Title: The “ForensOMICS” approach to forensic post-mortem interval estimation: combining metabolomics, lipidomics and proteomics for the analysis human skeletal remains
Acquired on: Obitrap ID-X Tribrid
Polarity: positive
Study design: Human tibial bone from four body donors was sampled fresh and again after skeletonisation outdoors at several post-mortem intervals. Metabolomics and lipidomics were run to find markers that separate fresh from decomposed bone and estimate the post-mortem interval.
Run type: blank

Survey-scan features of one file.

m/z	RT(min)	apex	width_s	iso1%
844.586	7.68	3.4e5	6	-
837.090	7.68	3.1e5	4	-
514.393	7.68	2.2e5	17	-
704.543	7.68	2.2e5	4	-
967.665	7.68	2.1e5	1	-
586.451	7.68	1.9e5	6	-
379.015	7.68	2.0e5	2	-
506.393	7.68	2.8e5	6	-
739.537	7.68	2.6e5	4	-
602.944	7.68	2.3e5	10	-
686.505	7.68	2.3e5	4	-
950.725	7.68	1.7e5	6	-
783.562	7.68	1.7e5	11	-
866.098	7.69	4.5e5	5	-
909.622	7.69	2.7e5	3	-
630.476	7.69	2.1e5	6	-
673.495	7.69	5.3e5	5	-
1212.875	7.69	5.2e5	5	-
880.615	7.69	5.0e5	4	-
598.489	7.69	4.0e5	3	-
1228.871	7.69	2.8e5	5	-
568.479	7.69	2.6e5	4	-
485.356	7.69	2.2e5	6	-
730.531	7.69	2.1e5	12	-
673.999	7.69	2.1e5	5	-
718.025	7.69	2.0e5	4	-
989.676	7.69	1.9e5	3	-
815.578	7.69	1.8e5	2	-
614.409	7.69	1.8e5	6	-
761.582	7.69	1.7e5	2	-
784.064	7.69	1.7e5	3	-
1038.777	7.69	1.7e5	4	-
491.876	7.70	4.1e5	12	-
381.341	7.70	2.1e5	7	-
735.023	7.70	3.1e5	5	-
488.359	7.70	3.1e5	5	-
572.463	7.70	2.9e5	5	-
1126.829	7.70	1.9e5	9	-
696.012	7.70	1.7e5	7	-
594.947	7.71	4.2e5	3	-
